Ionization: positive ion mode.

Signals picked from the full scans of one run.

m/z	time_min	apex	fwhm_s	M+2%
100.018	7.32	5.1e0	6	-
149.029	7.32	4.1e0	4	-
153.963	7.33	4.1e0	5	-
111.988	7.34	2.1e1	10	-
185.990	7.36	1.1e1	7	-
102.093	7.37	1.9e1	5	-
102.129	7.37	6.1e0	5	-
186.963	7.37	4.2e1	10	-
112.522	7.37	1.1e1	7	-
208.942	7.37	5.1e0	3	-
111.523	7.39	1.0e1	10	-
130.005	7.39	7.1e0	6	-
201.008	7.41	2.3e1	8	-
107.080	7.41	7.1e0	6	-
142.961	7.42	1.2e1	5	-
165.988	7.42	5.1e0	5	-
137.992	7.42	1.2e1	4	-
139.992	7.42	1.1e1	6	-
143.046	7.44	4.1e0	3	-
100.013	7.45	5.1e0	5	-
159.968	7.46	1.2e1	7	-
110.023	7.47	1.9e1	12	-
149.959	7.47	7.6e0	3	-
124.963	7.47	7.1e0	3	-
171.156	7.47	4.1e0	4	-
113.018	7.48	4.1e0	5	-
165.132	7.49	2.8e1	8	-
100.513	7.49	1.5e1	3	-
241.887	7.49	1.3e1	9	-
324.083	7.49	7.1e0	3	-
126.964	7.49	5.1e0	5	-
158.006	7.50	1.4e1	4	-
171.993	7.51	6.1e0	2	-
186.965	7.52	3.8e1	7	-
153.007	7.53	5.1e0	4	-
245.871	7.53	5.1e0	5	-
102.020	7.53	6.1e0	5	-
149.136	7.55	4.3e1	5	-
125.101	7.55	8.1e0	3	-
107.086	7.55	8.0e0	4	-
113.015	7.55	7.0e0	5	-
151.111	7.55	5.1e0	3	-
385.173	7.56	3.6e1	7	-
296.240	7.57	3.3e1	5	-
195.589	7.57	6.1e0	3	-
165.127	7.58	2.3e1	4	-
112.961	7.58	1.3e1	11	-
153.012	7.58	6.1e0	2	-
236.957	7.58	3.0e0	3	-
366.147	7.59	3.1e1	4	-
147.122	7.59	2.0e1	4	-
102.127	7.59	3.5e0	4	-
201.013	7.59	2.4e1	5	-
100.513	7.60	1.5e1	6	-
389.177	7.60	9.1e0	4	-
137.988	7.60	8.3e0	6	-
426.198	7.62	5.6e0	4	-
112.021	7.63	2.8e1	15	-
177.125	7.63	1.0e1	5	-
596.294	7.63	8.1e0	5	-
130.006	7.63	6.1e0	4	-
275.891	7.63	4.1e0	4	-
348.288	7.64	6.1e0	3	-
113.020	7.64	6.1e0	3	-
714.416	7.64	1.5e1	3	-
278.219	7.64	1.2e1	3	-
453.304	7.64	9.1e0	4	-
313.275	7.64	8.1e0	4	-
483.244	7.65	4.0e1	4	-
271.086	7.66	3.3e1	4	-
273.090	7.66	1.8e1	4	-
367.162	7.66	1.0e1	5	-
237.148	7.66	9.1e0	5	-
601.316	7.67	9.1e0	5	-
155.005	7.69	3.3e1	8	-
186.959	7.69	2.9e1	6	-
102.094	7.69	1.9e1	10	-
159.968	7.69	9.1e0	5	-
105.076	7.69	7.8e0	3	-
137.995	7.69	5.8e0	6	-
124.963	7.69	5.1e0	3	-
136.133	7.69	3.0e0	4	-
119.091	7.71	9.1e0	4	-
137.987	7.71	5.1e0	4	-
115.967	7.73	1.8e1	9	-
101.513	7.74	5.1e0	3	-
146.987	7.74	5.0e0	3	-
145.929	7.75	1.1e1	5	-
181.157	7.75	4.1e0	3	-
197.154	7.75	3.2e1	5	-
185.985	7.75	1.2e1	8	-
100.014	7.75	7.1e0	7	-
135.122	7.75	7.1e0	4	-
112.518	7.76	8.1e0	4	-
105.080	7.76	4.1e0	2	-
201.012	7.79	2.4e1	10	-
102.094	7.80	2.0e1	12	-
117.939	7.80	4.1e0	5	-
467.284	7.81	1.1e1	4	-
117.964	7.81	9.1e0	8	-
141.003	7.81	7.1e0	3	-
130.009	7.81	7.1e0	3	-
111.522	7.82	1.0e1	4	-
114.976	7.82	9.7e0	6	-
131.975	7.82	4.1e0	4	-
110.521	7.82	4.1e0	4	-
100.511	7.83	1.8e1	12	-
140.997	7.83	1.0e1	5	-
102.013	7.83	4.1e0	3	-
186.961	7.85	2.9e1	5	-
143.960	7.85	1.1e1	6	-
145.933	7.85	9.1e0	6	-
111.985	7.86	2.1e1	4	-
101.507	7.86	3.5e0	5	-
139.963	7.87	5.1e0	5	-
102.017	7.88	1.0e1	3	-
617.241	7.88	6.1e0	3	-
130.013	7.88	5.1e0	6	-
155.001	7.89	2.7e1	9	-
301.258	7.90	3.9e1	6	-
531.295	7.91	2.9e1	9	-
257.235	7.91	2.2e1	6	-
284.248	7.91	4.1e0	5	-
137.982	7.91	8.1e0	4	-
548.288	7.91	4.1e0	5	-
514.306	7.92	6.1e0	4	-
107.080	7.93	3.0e0	4	-
111.521	7.94	1.3e1	16	-
112.523	7.94	7.1e0	7	-
159.971	7.95	1.4e1	7	-
143.038	7.95	4.3e0	5	-
125.975	7.95	4.1e0	3	-
139.991	7.96	1.8e1	4	-
113.015	7.97	7.1e0	8	-
257.229	7.97	1.4e1	4	-
143.966	7.97	1.0e1	3	-
110.524	7.98	4.1e0	6	-
182.987	7.99	2.7e1	3	-
100.015	7.99	8.1e0	4	-
142.958	7.99	8.1e0	5	-
138.976	8.00	6.1e0	4	-
109.026	8.00	4.1e0	4	-
111.988	8.01	1.9e1	5	-
636.233	8.01	8.1e0	5	-
283.263	8.02	1.0e1	4	-
115.966	8.02	1.8e1	6	-
143.964	8.02	1.2e1	3	-
156.976	8.04	7.1e0	5	-
126.953	8.04	4.1e0	5	-
185.988	8.05	1.6e1	8	-
144.985	8.05	5.1e0	6	-
101.010	8.05	4.1e0	4	-
201.018	8.06	2.9e1	4	-
182.990	8.06	2.7e1	5	-
467.296	8.06	8.1e0	4	-
102.022	8.06	6.8e0	5	-
153.014	8.06	4.1e0	5	-
529.259	8.06	3.0e0	5	-
130.010	8.08	8.1e0	2	-
149.958	8.09	6.2e0	7	-
165.987	8.09	6.1e0	5	-
107.069	8.10	4.1e0	5	-
155.001	8.11	3.1e1	11	-
139.987	8.13	1.5e1	4	-
149.027	8.13	9.3e0	4	-
201.015	8.13	2.4e1	5	-
117.952	8.13	5.1e0	4	-
143.036	8.16	5.1e0	5	-
129.956	8.16	3.0e0	8	-
139.994	8.18	1.8e1	2	-
114.974	8.18	1.4e1	7	-
141.000	8.18	1.2e1	3	-
176.977	8.18	6.1e0	5	-
143.036	8.18	5.1e0	5	-
111.524	8.19	1.1e1	5	-
186.957	8.19	2.7e1	4	-
145.939	8.20	1.4e1	5	-
113.023	8.20	6.5e0	2	-
182.987	8.22	3.3e1	3	-
143.962	8.22	1.5e1	6	-
228.199	8.22	1.4e1	5	-
158.006	8.22	1.3e1	7	-
165.991	8.23	5.4e0	5	-
114.018	8.23	4.6e0	3	-
139.026	8.23	4.1e0	6	-
236.945	8.24	8.1e0	4	-
110.021	8.25	2.7e1	37	-
159.971	8.26	1.2e1	5	-
101.078	8.27	4.1e0	5	-
228.204	8.28	2.3e1	4	-
115.968	8.28	2.1e1	12	-
111.522	8.29	1.5e1	10	-
130.974	8.30	3.3e1	5	-
111.985	8.32	1.9e1	3	-
115.965	8.32	1.3e1	3	-
169.984	8.32	1.3e1	4	-
153.989	8.33	4.1e0	2	-
145.936	8.34	1.1e1	7	-
112.522	8.34	9.1e0	4	-
201.010	8.35	2.3e1	5	-
